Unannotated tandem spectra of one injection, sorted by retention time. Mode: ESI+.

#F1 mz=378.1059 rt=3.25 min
strong (>30%): 137.1077 139.0321 181.1263 184.9619 185.9720 186.9566 313.1469 333.0179 335.0219 341.0926 344.0983 375.2180 376.1722 376.2213

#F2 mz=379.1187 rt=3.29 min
strong (>30%): 377.2255
medium (5-30%): 175.0982 203.0789 214.1148 225.0843 247.1285 251.2185 254.1605 261.0852 263.0633 265.1201 309.7502 318.2059 362.6549

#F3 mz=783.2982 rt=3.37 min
strong (>30%): 143.0952 200.9778 241.0789 309.1105 438.1814 455.6737 476.1362 479.3027 485.3120 526.6019 598.1431 611.0071 694.2493 764.2367

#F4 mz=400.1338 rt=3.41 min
strong (>30%): 175.1170 195.0313 201.0454 207.0948 303.1979 319.0841 335.0517 335.2028 338.1844 356.4146 381.2534 382.2501 392.2731 397.2283

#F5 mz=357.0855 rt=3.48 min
strong (>30%): 339.1920 355.1899
medium (5-30%): 121.1039 127.0150 145.1017 147.1223 257.1168 257.1999 288.9213 329.1295 338.7335 339.0999 339.1487 350.3653

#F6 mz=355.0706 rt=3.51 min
strong (>30%): 245.1119 321.1811 322.0945 337.1739 339.1890 353.2286
medium (5-30%): 201.1777 207.9115 269.0425 275.1581 291.1226 295.1191 335.2232 340.2018

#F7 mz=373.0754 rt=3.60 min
strong (>30%): 246.1230 287.1264 355.1880 371.1843
medium (5-30%): 57.0807 192.0746 214.9171 269.1068 282.1280 293.1707 295.1370 327.1564 339.2065 347.0657

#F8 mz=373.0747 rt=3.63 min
strong (>30%): 246.1204 258.1203 287.1255 355.1859 371.1802
medium (5-30%): 169.9781 214.9322 228.1120 247.1283 275.1268 288.1292 292.9279 327.1582 356.1939

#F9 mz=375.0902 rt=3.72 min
strong (>30%): 235.0991 373.1977
medium (5-30%): 151.0362 206.0939 217.1166 228.1122 250.0977 300.1013 308.1771 318.1111 340.1675 357.2008 372.1808 373.2742

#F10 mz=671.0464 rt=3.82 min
strong (>30%): 511.2283 512.2311 525.2135 526.2143 526.2500 535.2375 536.2349 537.2042 539.2269 541.2404 570.2427 571.2462 597.2336 611.2480

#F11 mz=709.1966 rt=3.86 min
strong (>30%): 247.1609 253.0682 299.0167 320.1913 334.3643 366.1705 371.1876 552.8752 554.1440 583.3338 612.5239 685.0054 688.4473 692.4424

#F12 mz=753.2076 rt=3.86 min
strong (>30%): 121.0648 321.2533 346.1658 408.1068 435.0591 437.1952 445.1538 605.2514 642.7748 655.1139 691.2228 699.3141 750.4151 751.2494

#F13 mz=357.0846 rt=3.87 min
strong (>30%): 50.0103 167.0539 187.1494 227.1441 247.1046 255.1047 285.1346 293.1884 323.2002 339.1916 341.2033 355.1902 355.2324 355.2816

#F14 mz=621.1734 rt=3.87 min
strong (>30%): 185.1511 240.1192 258.1908 261.9682 275.1425 362.0466 378.7559 445.0110 478.3671 488.1638 519.0945 529.0533 559.6009 618.2521

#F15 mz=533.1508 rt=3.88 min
strong (>30%): 198.0687 271.1530 277.1896 285.3026 306.1476 392.1133 410.1072 418.2355 441.3746 484.1341 492.1671 512.2481 524.7228 530.3311

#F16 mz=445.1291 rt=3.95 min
strong (>30%): 105.0726 140.9680 165.1227 184.9562 194.0147 203.1762 229.1852 287.1435 289.0155 344.2616 371.0994 380.0700 400.1656 405.0051

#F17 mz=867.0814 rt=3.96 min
strong (>30%): 453.1660
medium (5-30%): 154.9879 187.0406 269.1023 290.0754 363.1645 437.1846 454.1706 455.1646 496.2283 522.1323 691.1025 828.7913 849.3299

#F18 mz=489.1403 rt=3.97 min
strong (>30%): 105.0697 164.0735 184.9427 187.1142 189.0437 225.1541 227.0003 288.9183 386.2365 394.7859 409.1650 432.2579 439.1344 460.1235

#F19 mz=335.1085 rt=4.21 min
strong (>30%): 135.0785 135.1158 161.0975 177.0939 179.1057 179.9622 183.1222 207.1352 253.1959 268.1203 281.1868 299.2043 317.2179 333.2069

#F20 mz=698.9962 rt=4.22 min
strong (>30%): 217.1841 477.2052 534.1898 545.1904 554.2138 569.1981 581.2061 582.2040 583.1927 599.2031 609.2369 610.2418 681.2232 683.2276

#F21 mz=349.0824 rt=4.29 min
strong (>30%): 120.0856 136.9726 137.1031 153.1301 158.9669 211.1497 235.1552 241.9880 243.0448 251.1214 278.2172 288.2576 315.1965 323.1567

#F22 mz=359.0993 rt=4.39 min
strong (>30%): 281.1724 357.2048
medium (5-30%): 109.0987 129.0215 149.0576 197.0422 241.1502 250.1136 258.1044 282.1750 293.1100 341.2000 343.2211 343.2469

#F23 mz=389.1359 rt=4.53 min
strong (>30%): 156.9461 184.9668 195.9597 266.1395 295.2020 317.6570 332.1552 347.1727 347.6661 351.0539 365.2041 366.1359 371.2639 387.2314

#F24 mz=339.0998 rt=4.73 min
strong (>30%): 237.1105 337.2368
medium (5-30%): 91.0621 111.0488 189.0928 220.9899 225.1838 274.0938 294.1219 301.2180 319.2267 323.1976 337.1049 337.1904

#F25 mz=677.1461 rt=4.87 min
strong (>30%): 133.0720 345.2299 396.2582 401.2693 503.2933 515.3167 516.3118 573.1557 579.7770 596.2526 635.2444 669.2429 675.2077 675.3867

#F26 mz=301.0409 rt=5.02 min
strong (>30%): 110.1029 125.1317 131.0844 142.0878 159.1177 161.9872 171.0046 189.0151 210.0151 232.0289 236.0597 241.9915 255.2891 276.0940

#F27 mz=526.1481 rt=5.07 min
strong (>30%): 119.0541 133.1063 171.0202 241.1656 244.1042 245.0846 266.0746 271.0962 305.0898 344.1913 374.0954 379.3213 434.4282 463.1342

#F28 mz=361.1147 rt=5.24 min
strong (>30%): 359.2189
medium (5-30%): 108.0887 140.1468 221.1110 226.9596 236.2706 243.1164 268.1040 281.2129 309.2226 324.2634 333.0988 338.7413 341.2255

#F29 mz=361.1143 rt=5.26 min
strong (>30%): 195.0359 226.2541 260.1000 329.6574 359.0046 359.2215
medium (5-30%): 169.0350 203.9029 221.1229 269.2262 318.7434 319.2659 354.1382 355.2326

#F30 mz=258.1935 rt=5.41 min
strong (>30%): 158.1076 159.1153 167.1003 168.8258 179.9673 181.0822 188.9863 219.1003 234.0828 235.1314 244.1398 247.1361 256.2694 256.3174

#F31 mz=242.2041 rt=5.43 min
strong (>30%): 107.9685 162.9738 180.9857
medium (5-30%): 86.0733 121.1042 122.1137 132.9617 138.1328 199.0333 205.1552 206.0969 209.1393 213.0513 213.1849

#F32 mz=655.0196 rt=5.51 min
strong (>30%): 479.2168 523.1935 537.2160 539.2309 540.2416 551.2299 553.2132 554.2282 555.2157 565.7903 568.2307 569.2345 652.3400 653.2265

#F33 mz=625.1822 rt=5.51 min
strong (>30%): 134.0587 162.9691 235.0949 344.0848 433.2724 481.2184 490.1389 509.3118 524.3315 547.1353 557.3395 621.3951 621.4470 622.4147

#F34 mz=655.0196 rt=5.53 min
strong (>30%): 523.1987 539.2236 551.2278 553.2097 568.2291 651.3335
medium (5-30%): 524.2021 524.2304 533.2167 550.2177 552.2326 554.2100 555.2181 569.2379

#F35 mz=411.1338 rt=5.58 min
strong (>30%): 156.0406 169.0476 240.1343 269.1329 281.1378
medium (5-30%): 239.1304 241.1348 255.1195 257.1385 268.0750 371.1642 393.2640 400.6754 409.2193

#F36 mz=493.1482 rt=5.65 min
strong (>30%): 164.1116 209.1879 239.0226 288.9180 299.1922 346.1177 365.1396 369.1851 398.0188 416.0367 424.0510 424.8833 432.2246 491.1831

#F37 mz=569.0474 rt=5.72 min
strong (>30%): 203.1993 313.2726 376.0696 481.2376 525.2176 532.6995 540.2281 554.2148 556.2393 564.2486 565.3250 566.2404 566.3029 567.3552

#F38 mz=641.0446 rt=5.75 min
strong (>30%): 377.7464 477.1805 489.2277 494.1965 495.2085 549.2169 552.2494 565.1945 566.2080 567.2165 577.2001 623.2466 623.3887 639.2498

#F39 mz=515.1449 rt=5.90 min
strong (>30%): 127.0581 225.2319 268.9720 280.0800 292.9264 320.1026 336.0662 370.1343 375.3056 411.1602 471.2431 507.2509 512.3421 512.6812

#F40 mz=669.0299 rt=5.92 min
strong (>30%): 551.2235 568.2309 569.2333
medium (5-30%): 505.2148 510.2226 519.1972 523.1929 524.2382 533.2128 534.2230 539.2271 540.2378 553.2092 554.2117

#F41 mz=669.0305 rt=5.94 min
strong (>30%): 523.1996 539.2285 553.2065 568.2313 569.2352
medium (5-30%): 495.2390 524.2394 525.2212 533.2172 540.2333 551.2274 552.2356 595.2219 625.2667

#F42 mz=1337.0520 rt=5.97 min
strong (>30%): 669.2561 670.2598
medium (5-30%): 568.2210 670.1815 671.2609 672.2690
weak (<5%): 172.1207 193.0130 397.2817 553.2276 570.2495 652.2256 666.8575 669.4862

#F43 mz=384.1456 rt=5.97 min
strong (>30%): 324.2557
medium (5-30%): 109.1094 209.1947 251.0846 265.0572 265.0863 275.1136 280.0670 282.0688 305.1498 325.2592 326.0875 332.2216 336.0995

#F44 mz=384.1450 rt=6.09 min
strong (>30%): 324.2531
medium (5-30%): 92.0619 114.0553 116.0708 147.0383 155.0425 195.1168 200.9868 210.9103 212.0245 213.1648 325.2593 326.2682 369.2886

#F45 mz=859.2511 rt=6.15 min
strong (>30%): 158.9973 189.1229 220.9367 226.9492 241.1039 282.0648 283.7183 294.2525 411.2768 475.2254 490.8611 550.7249 598.2657 708.2098

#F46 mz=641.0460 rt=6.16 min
strong (>30%): 491.2036 540.2330 549.2149 554.2497 555.2619 577.2053 639.4036
medium (5-30%): 452.2063 503.2264 504.2113 521.2156 536.2501 567.2239 639.2754

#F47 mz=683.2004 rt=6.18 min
strong (>30%): 141.0177 151.0738 166.9949 199.1515 211.0982 385.2360 419.8857 485.3920 541.2991 578.2362 586.7808 603.0947 626.2283 680.3470

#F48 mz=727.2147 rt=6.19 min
strong (>30%): 135.0836 172.1073 200.1299 228.1501 454.0786 602.7379 639.3841 656.7707 723.2515 724.2365 724.7871 725.1890 725.2427 725.4409

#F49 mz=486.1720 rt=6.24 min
strong (>30%): 105.0707 423.2278 442.1908 468.2957
medium (5-30%): 159.0151 199.1311 297.8551 310.1129 341.1123 359.2241 371.1497 401.1599 406.2521 484.3648

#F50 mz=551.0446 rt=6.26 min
strong (>30%): 207.0729 229.1797 254.1432 342.1904 448.2366 463.2256 479.2429 480.2457 487.6886 490.8359 492.2162 517.2566 523.2361 534.1569

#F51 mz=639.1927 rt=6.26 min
strong (>30%): 197.1070 241.1323 271.2225 296.1817 402.2793 492.2698 501.1268 503.2246 504.8312 523.2332 525.2394 549.2122 577.1996 637.3381

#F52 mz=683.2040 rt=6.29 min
strong (>30%): 141.0251 147.0144 327.1521 335.1211 339.2079 353.2711 433.7372 458.1640 597.3299 680.3871 680.4462
medium (5-30%): 326.2493 379.2063 581.6304

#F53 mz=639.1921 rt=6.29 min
strong (>30%): 174.1527 199.0997 200.1027 243.1217 271.1570 288.1373 313.2667 356.8221 359.2057 391.1967 539.1959 553.2970 569.7365 623.7271

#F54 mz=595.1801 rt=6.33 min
strong (>30%): 111.0448 128.0719 147.1036 155.0679 172.0736 199.1220 220.0801 243.1233 270.1909 475.3260 501.1755 509.2661 539.8241 593.4184

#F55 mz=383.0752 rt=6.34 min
strong (>30%): 148.1142 156.1000 222.0892 235.0981 263.0230 267.1216 285.2191 304.9202 305.2018 321.0934 352.6613 363.1196 380.3461 381.2898

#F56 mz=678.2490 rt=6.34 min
strong (>30%): 54.9569 205.0473 208.9930 227.9911 242.1158 247.2208 291.2261 361.1693 383.1885 389.1798 435.4543 495.6841 661.4772 675.2501

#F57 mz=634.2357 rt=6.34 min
strong (>30%): 158.9663 202.0831 219.0392 234.1835 384.8615 385.2247 475.7903 514.3997 544.0863 554.1497 575.0589 575.3834 582.7294 618.4367

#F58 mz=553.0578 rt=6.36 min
strong (>30%): 551.3539
medium (5-30%): 439.2039 452.2174 453.2226 465.1924 466.1996 479.2144 509.2502 524.2018 525.2485 551.2245
weak (<5%): 409.2394 454.2275 526.2528

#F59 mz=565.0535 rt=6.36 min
strong (>30%): 522.2266 536.2392 550.2211 551.2196
medium (5-30%): 464.2151 475.2088 493.2098 493.2564 507.1887 508.2504 521.2146 537.2422 547.2357 548.2291

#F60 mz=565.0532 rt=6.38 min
strong (>30%): 521.2153 522.2211 550.2175 551.2219
medium (5-30%): 435.2152 477.2249 478.2272 507.2032 508.1951 509.2505 519.2344 536.2393 537.2507 547.2289

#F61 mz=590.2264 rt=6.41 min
strong (>30%): 121.0653 179.0480 228.0878 291.2369 335.2614 475.2273 509.2703 510.7019 528.9547 529.3759 572.0576 573.3990 574.4056 587.2260

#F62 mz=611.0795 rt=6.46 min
strong (>30%): 465.2282 471.2612 477.2419 481.2193 495.2391 509.2131 537.2432 567.2551 568.2524 568.3884 583.2478 596.2612 597.2637 598.2529

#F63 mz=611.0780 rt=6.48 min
strong (>30%): 152.0519 313.2782 495.2331 496.2325 508.2316 568.2719 596.2629 597.2662 601.4218 608.2532 609.2547 609.2870 609.3441 609.3596

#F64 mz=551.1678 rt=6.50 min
strong (>30%): 549.2501
medium (5-30%): 103.0413 520.2108 521.2098

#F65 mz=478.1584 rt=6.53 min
strong (>30%): 215.1633 339.3989 345.2199 347.2380 351.6799 406.2520 406.2820 407.2597 418.2551 434.2593 435.2649 449.2798 458.2029 475.3505

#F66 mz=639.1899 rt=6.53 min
strong (>30%): 226.9603 237.1413 329.9770 444.2071 518.2309 547.2547 552.2692 561.2443 566.2670 593.3068 623.3154 628.6430 636.4559 637.2966

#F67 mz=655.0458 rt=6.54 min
strong (>30%): 343.2188 491.2056 501.2266 503.2492 523.1966 524.1907 536.2386 545.2161 551.2249 554.2527 555.2616 565.2453 609.2260 653.2676

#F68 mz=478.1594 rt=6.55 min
strong (>30%): 346.2355 418.2547 434.2610 449.2892
medium (5-30%): 116.0816 209.1894 301.1625 329.2022 347.2434 379.1673 406.2563 434.3188 435.2661 476.3407

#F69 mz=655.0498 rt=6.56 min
strong (>30%): 491.2079 492.2112 493.2227 496.2043 501.2297 507.2411 509.2025 519.2369 536.2397 537.2444 554.2555 555.2508 568.2284 581.2371

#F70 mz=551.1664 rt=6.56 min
strong (>30%): 520.2108 549.2466
medium (5-30%): 219.0635 229.0750 307.2819 379.2887 382.3411 435.0905 435.1943 461.2009 521.2147 524.2532 525.2530 548.7401

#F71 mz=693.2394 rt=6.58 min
strong (>30%): 158.9658 198.1178 383.1983 424.8919 425.1858 488.8869 511.1691 562.2160 611.2189 616.7318 641.3624 649.8877 690.4553 691.5259

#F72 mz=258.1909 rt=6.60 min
strong (>30%): 119.0899 162.9728 176.0124 178.9419 200.0833 218.0928 218.9754 227.0856 228.0854 229.1656 232.9347 243.1648 252.9243 256.2680

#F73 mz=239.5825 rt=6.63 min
strong (>30%): 162.9742 168.0776 218.1328 225.1426
medium (5-30%): 119.0854 140.1006 165.1075 171.1175 197.0210 198.1231 217.1151 219.1372 223.1293 233.1532

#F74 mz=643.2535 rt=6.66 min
strong (>30%): 568.2289 641.2567 643.2570
medium (5-30%): 190.0970 366.6566 468.1962 470.2395 496.1960 569.2206 569.2429 639.2737 639.4105 640.2519 641.4298

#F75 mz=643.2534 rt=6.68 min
strong (>30%): 641.2592
medium (5-30%): 126.0335 448.9605 481.4191 535.2404 554.2136 555.2274 568.2346 569.2299 639.2690 639.4056 640.1631 640.2773 640.4116

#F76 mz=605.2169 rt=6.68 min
strong (>30%): 61.0650 209.1004 253.1870 365.0770 376.0753 387.2485 391.6864 401.1721 414.2633 467.2795 471.8160 546.1007 562.7773 602.2650

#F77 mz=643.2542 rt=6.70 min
strong (>30%): 639.2784 641.2593
medium (5-30%): 277.1415 285.2672 461.3549 488.1604 503.1976 522.2852 568.2262 569.2379 583.3034 639.4031 640.2764 640.4148

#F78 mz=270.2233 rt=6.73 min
strong (>30%): 98.9755 136.9713 188.1018 209.1520 212.1558 218.1602 254.2042 262.1532 268.3011

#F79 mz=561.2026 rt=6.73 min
strong (>30%): 274.1085 278.9001 288.9245 298.1517 313.2762 321.1623 413.1619 426.8980 459.0475 477.7518 492.8984 522.1987 550.2224 559.4943

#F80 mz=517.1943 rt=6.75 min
strong (>30%): 147.0416 310.0374 370.1595 395.1760 395.7102 396.1775 402.1773 422.2118 460.0592 475.2429 477.2741 493.3013 511.7473 514.3256

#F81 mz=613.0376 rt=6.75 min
strong (>30%): 227.1727 231.1432 276.1985 289.0209 337.2731 491.1203 504.2300 505.2180 534.2604 586.2735 609.4619 610.4022 611.2328 611.2778

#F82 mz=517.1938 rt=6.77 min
strong (>30%): 139.0525 253.0831 277.0728 300.9219 366.1928 373.1143 385.1884 402.1861 416.6941 424.5016 492.7146 511.2488 514.3369 515.3257

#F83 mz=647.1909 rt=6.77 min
strong (>30%): 643.4779 644.4706
medium (5-30%): 135.0825 166.0974 173.1337 250.9633 561.0333 594.7278 604.7086 622.8119 626.1787 644.1840 645.4574 645.4954

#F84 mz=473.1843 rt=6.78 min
strong (>30%): 177.1155 213.0125 249.0501 263.1217 270.0948 291.2315 319.0734 335.9740 338.0783 349.2377 368.1490 388.1742 424.2392 471.2295

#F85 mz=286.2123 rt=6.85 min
strong (>30%): 113.1333 119.0834 122.1190 136.9296 152.0695 206.0328 206.9765 220.9369 224.2845 243.9383 243.9787 247.9549 280.1017 284.2958

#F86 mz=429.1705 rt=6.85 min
strong (>30%): 158.9633 189.0532 208.1549 226.9534 242.2751 320.0690 322.1802 328.0649 350.8866 371.2325 386.2000 388.3030 390.2112 426.7672

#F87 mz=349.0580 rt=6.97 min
strong (>30%): 132.9055 189.1300 199.1137 224.8962 237.0412 263.1313 270.3137 297.8813 305.1934 305.7394 314.2839 329.2148 330.2171 347.2675

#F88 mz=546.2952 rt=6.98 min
strong (>30%): 194.0801 219.0318 308.1411 335.0006 346.2391 362.1974 403.1004 418.2501 458.2860 476.2933 478.1710 484.4536 499.1938 544.4057

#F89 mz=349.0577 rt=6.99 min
strong (>30%): 140.0658 167.9957 201.0026 209.1615 235.1304 238.1182 270.3135 271.3163 291.1367 302.1143 309.0929 330.2320 333.6837 347.2512

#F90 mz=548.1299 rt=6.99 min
strong (>30%): 136.1115 168.1118 308.1485 324.1408 349.2120 353.2361 363.2477 380.1706 398.2569 458.2894 511.7487 520.2164 523.2747 546.4732

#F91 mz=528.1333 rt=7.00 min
strong (>30%): 468.2951 508.3257 509.3332
medium (5-30%): 114.0562 137.0231 143.0087 179.1753 215.0408 260.1155 273.1418 276.2224 328.3541 469.2968 482.1354

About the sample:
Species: Cyanobacteria
Mass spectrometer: maXis
Study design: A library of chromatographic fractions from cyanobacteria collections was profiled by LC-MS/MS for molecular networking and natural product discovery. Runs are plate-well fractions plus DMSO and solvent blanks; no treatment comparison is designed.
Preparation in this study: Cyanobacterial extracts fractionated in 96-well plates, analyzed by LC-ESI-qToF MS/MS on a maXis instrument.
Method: LC-ESI-qToF MS/MS, maXis
Dataset: Cyanobacteria
